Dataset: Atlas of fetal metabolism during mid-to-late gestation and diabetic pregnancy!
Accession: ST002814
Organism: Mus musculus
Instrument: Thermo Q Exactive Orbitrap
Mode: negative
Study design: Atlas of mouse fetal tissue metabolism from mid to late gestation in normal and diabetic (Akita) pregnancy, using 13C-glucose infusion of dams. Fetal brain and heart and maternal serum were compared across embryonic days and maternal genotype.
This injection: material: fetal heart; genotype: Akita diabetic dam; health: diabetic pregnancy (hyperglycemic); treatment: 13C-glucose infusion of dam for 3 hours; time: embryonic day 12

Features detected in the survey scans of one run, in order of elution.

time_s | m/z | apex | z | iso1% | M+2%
309 | 738.185 | 1.7e4 | - | - | -
309 | 398.988 | 1.6e4 | - | - | -
309 | 200.001 | 1.6e4 | - | - | -
313 | 443.044 | 1.2e5 | - | - | -
313 | 407.066 | 1.1e5 | 1 | 13 | -
313 | 80.973 | 1.1e5 | - | - | -
313 | 477.057 | 7.2e4 | - | - | -
313 | 259.129 | 6.4e4 | - | - | -
313 | 99.007 | 5.7e4 | - | - | -
313 | 136.039 | 4.8e4 | - | - | -
313 | 503.053 | 4.5e4 | - | - | -
313 | 323.019 | 4.2e4 | - | - | -
313 | 406.070 | 3.4e4 | - | - | -
313 | 425.077 | 3.3e4 | - | - | -
313 | 167.052 | 3.0e4 | - | - | -
313 | 203.029 | 2.6e4 | - | - | -
313 | 821.150 | 2.5e4 | - | - | -
313 | 99.771 | 2.5e4 | - | - | -
313 | 172.997 | 1.7e4 | - | - | -
313 | 132.965 | 1.7e4 | - | - | -
313 | 282.279 | 1.4e4 | - | - | -
313 | 70.242 | 1.3e4 | - | - | -
316 | 610.167 | 1.5e5 | 1 | 19 | -
316 | 182.990 | 1.1e5 | - | - | -
316 | 199.007 | 1.0e5 | - | - | -
316 | 265.008 | 9.9e4 | - | - | -
316 | 182.937 | 9.7e4 | - | - | -
316 | 303.010 | 8.8e4 | - | - | -
316 | 643.088 | 8.3e4 | - | - | -
316 | 399.051 | 8.0e4 | - | - | -
316 | 199.048 | 7.8e4 | - | - | -
316 | 632.148 | 6.5e4 | - | - | -
316 | 199.021 | 5.5e4 | - | - | -
316 | 832.193 | 4.5e4 | - | - | -
316 | 199.072 | 4.4e4 | - | - | -
316 | 422.141 | 4.1e4 | - | - | -
316 | 437.037 | 3.7e4 | - | - | -
316 | 843.132 | 3.2e4 | - | - | -
316 | 293.113 | 3.0e4 | - | - | -
316 | 854.174 | 3.0e4 | - | - | -
316 | 433.018 | 2.5e4 | - | - | -
316 | 224.036 | 2.4e4 | - | - | -
316 | 637.077 | 2.4e4 | - | - | -
316 | 629.092 | 2.3e4 | - | - | -
316 | 465.026 | 2.3e4 | - | - | -
316 | 630.174 | 1.9e4 | - | - | -
316 | 229.047 | 1.5e4 | - | - | -
316 | 193.106 | 1.2e4 | - | - | -
319 | 298.961 | 1.6e5 | - | - | -
319 | 199.109 | 8.1e4 | - | - | -
319 | 191.048 | 6.5e4 | - | - | -
319 | 198.961 | 5.7e4 | - | - | -
319 | 236.992 | 4.7e4 | - | - | -
319 | 613.089 | 3.4e4 | - | - | -
319 | 315.001 | 2.5e4 | - | - | -
319 | 398.052 | 2.3e4 | - | - | -
319 | 230.985 | 1.9e4 | - | - | -
319 | 821.254 | 1.9e4 | - | - | -
319 | 157.024 | 1.8e4 | - | - | -
319 | 654.130 | 1.7e4 | - | - | -
319 | 280.982 | 1.6e4 | - | - | -
319 | 219.076 | 1.3e4 | - | - | -
322 | 391.031 | 1.3e5 | - | - | -
322 | 99.007 | 1.2e5 | - | - | -
322 | 413.044 | 9.4e4 | - | - | -
322 | 402.105 | 4.9e4 | - | - | -
322 | 199.075 | 4.6e4 | - | - | -
322 | 569.162 | 4.1e4 | - | - | -
322 | 129.012 | 3.7e4 | - | - | -
322 | 390.034 | 2.6e4 | - | - | -
322 | 261.004 | 2.6e4 | - | - | -
322 | 129.000 | 2.4e4 | - | - | -
322 | 217.014 | 2.2e4 | - | - | -
322 | 157.060 | 1.5e4 | - | - | -
322 | 324.992 | 1.5e4 | - | - | -
322 | 109.004 | 1.3e4 | - | - | -
325 | 199.044 | 8.9e4 | - | - | -
325 | 190.990 | 7.8e4 | - | - | -
325 | 187.059 | 7.6e4 | - | - | -
325 | 191.025 | 6.6e4 | - | - | -
325 | 191.044 | 5.7e4 | - | - | -
325 | 127.075 | 5.1e4 | - | - | -
325 | 182.996 | 4.6e4 | - | - | -
325 | 191.030 | 3.2e4 | - | - | -
325 | 93.044 | 2.8e4 | - | - | -
325 | 432.105 | 2.6e4 | - | - | -
325 | 111.007 | 2.5e4 | - | - | -
325 | 393.115 | 2.5e4 | - | - | -
325 | 190.983 | 2.5e4 | - | - | -
325 | 199.018 | 2.3e4 | - | - | -
325 | 279.097 | 1.9e4 | - | - | -
325 | 405.026 | 1.9e4 | - | - | -
325 | 414.123 | 1.9e4 | - | - | -
325 | 480.111 | 1.6e4 | - | - | -
325 | 125.059 | 1.4e4 | - | - | -
325 | 172.096 | 1.3e4 | - | - | -
325 | 184.994 | 1.3e4 | - | - | -
328 | 388.079 | 9.8e4 | - | - | -
328 | 173.055 | 9.4e4 | - | - | -
328 | 146.080 | 7.7e4 | - | - | -
328 | 261.011 | 7.3e4 | - | - | -
328 | 576.160 | 5.5e4 | - | - | -
328 | 420.126 | 4.7e4 | - | - | -
328 | 129.002 | 4.0e4 | - | - | -
328 | 280.067 | 2.9e4 | - | - | -
328 | 363.104 | 2.6e4 | - | - | -
328 | 305.000 | 2.5e4 | - | - | -
328 | 254.994 | 2.5e4 | - | - | -
328 | 435.026 | 2.0e4 | - | - | -
328 | 442.123 | 1.8e4 | - | - | -
328 | 410.061 | 1.8e4 | - | - | -
328 | 276.985 | 1.3e4 | - | - | -
332 | 443.105 | 2.0e5 | 1 | 16 | -
332 | 182.935 | 1.2e5 | - | - | -
332 | 293.996 | 8.3e4 | - | - | -
332 | 372.969 | 7.5e4 | - | - | -
332 | 152.994 | 7.4e4 | - | - | -
332 | 435.087 | 6.3e4 | - | - | -
332 | 152.533 | 5.8e4 | - | - | -
332 | 213.000 | 5.3e4 | - | - | -
332 | 326.982 | 3.4e4 | - | - | -
332 | 351.069 | 3.4e4 | - | - | -
332 | 184.934 | 3.4e4 | - | - | -
332 | 239.565 | 2.9e4 | - | - | -
332 | 286.990 | 2.6e4 | - | - | -
332 | 166.030 | 2.2e4 | - | - | -
332 | 371.973 | 2.1e4 | - | - | -
332 | 129.037 | 2.0e4 | - | - | -
332 | 216.098 | 1.9e4 | - | - | -
332 | 454.087 | 1.7e4 | - | - | -
332 | 374.002 | 1.5e4 | - | - | -
332 | 465.086 | 1.2e4 | - | - | -
332 | 184.925 | 1.1e4 | - | - | -
335 | 124.006 | 1.9e5 | - | - | -
335 | 182.987 | 1.0e5 | - | - | -
335 | 191.045 | 4.3e4 | - | - | -
335 | 398.098 | 3.4e4 | - | - | -
335 | 155.010 | 3.2e4 | - | - | -
335 | 480.138 | 2.9e4 | - | - | -
335 | 129.033 | 2.8e4 | - | - | -
335 | 230.009 | 2.7e4 | - | - | -
335 | 412.107 | 2.5e4 | - | - | -
335 | 374.101 | 2.3e4 | - | - | -
335 | 302.134 | 1.9e4 | - | - | -
335 | 100.021 | 1.0e4 | - | - | -
338 | 128.070 | 6.4e4 | - | - | -
338 | 433.121 | 5.8e4 | - | - | -
338 | 192.086 | 4.1e4 | - | - | -
338 | 241.049 | 3.6e4 | - | - | -
338 | 215.055 | 3.4e4 | - | - | -
338 | 171.076 | 3.2e4 | - | - | -
338 | 185.055 | 3.0e4 | - | - | -
338 | 265.043 | 2.6e4 | - | - | -
338 | 421.166 | 2.4e4 | - | - | -
338 | 275.001 | 1.5e4 | - | - | -
338 | 252.993 | 1.5e4 | - | - | -
338 | 171.040 | 1.5e4 | - | - | -
338 | 454.148 | 1.4e4 | - | - | -
338 | 192.101 | 1.1e4 | - | - | -
341 | 151.024 | 1.3e5 | - | - | -
341 | 784.146 | 1.1e5 | 1 | 29 | -
341 | 168.076 | 1.0e5 | - | - | -
341 | 150.040 | 9.6e4 | - | - | -
341 | 188.938 | 5.0e4 | - | - | -
341 | 355.096 | 3.5e4 | - | - | -
341 | 272.017 | 3.4e4 | - | - | -
341 | 312.010 | 2.9e4 | - | - | -
341 | 153.028 | 2.3e4 | - | - | -
341 | 217.070 | 2.2e4 | - | - | -
341 | 228.930 | 1.8e4 | - | - | -
341 | 350.039 | 1.7e4 | - | - | -
341 | 77.013 | 1.6e4 | - | - | -
341 | 356.090 | 1.5e4 | - | - | -
341 | 316.043 | 1.4e4 | - | - | -
344 | 105.018 | 1.8e5 | - | - | -
344 | 250.035 | 1.5e5 | - | - | -
344 | 420.143 | 1.1e5 | 1 | 21 | -
344 | 122.966 | 8.5e4 | - | - | -
344 | 233.076 | 8.5e4 | - | - | -
344 | 377.140 | 5.9e4 | - | - | -
344 | 391.569 | 5.7e4 | - | - | -
344 | 106.942 | 4.8e4 | - | - | -
344 | 290.028 | 4.6e4 | - | - | -
344 | 143.044 | 4.3e4 | - | - | -
344 | 215.046 | 3.8e4 | - | - | -
344 | 140.976 | 2.9e4 | - | - | -
344 | 455.095 | 2.5e4 | - | - | -
344 | 166.060 | 2.4e4 | - | - | -
344 | 204.912 | 2.2e4 | - | - | -
344 | 144.966 | 2.0e4 | - | - | -
344 | 156.941 | 1.9e4 | - | - | -
344 | 172.022 | 1.9e4 | - | - | -
344 | 266.010 | 1.6e4 | - | - | -
344 | 149.059 | 1.1e4 | - | - | -
348 | 206.045 | 1.8e5 | 1 | 8 | -
348 | 149.044 | 1.7e5 | - | - | -
348 | 165.075 | 1.4e5 | 1 | 14 | -
348 | 140.985 | 9.4e4 | - | - | -
348 | 296.072 | 3.5e4 | - | - | -
348 | 166.046 | 2.5e4 | - | - | -
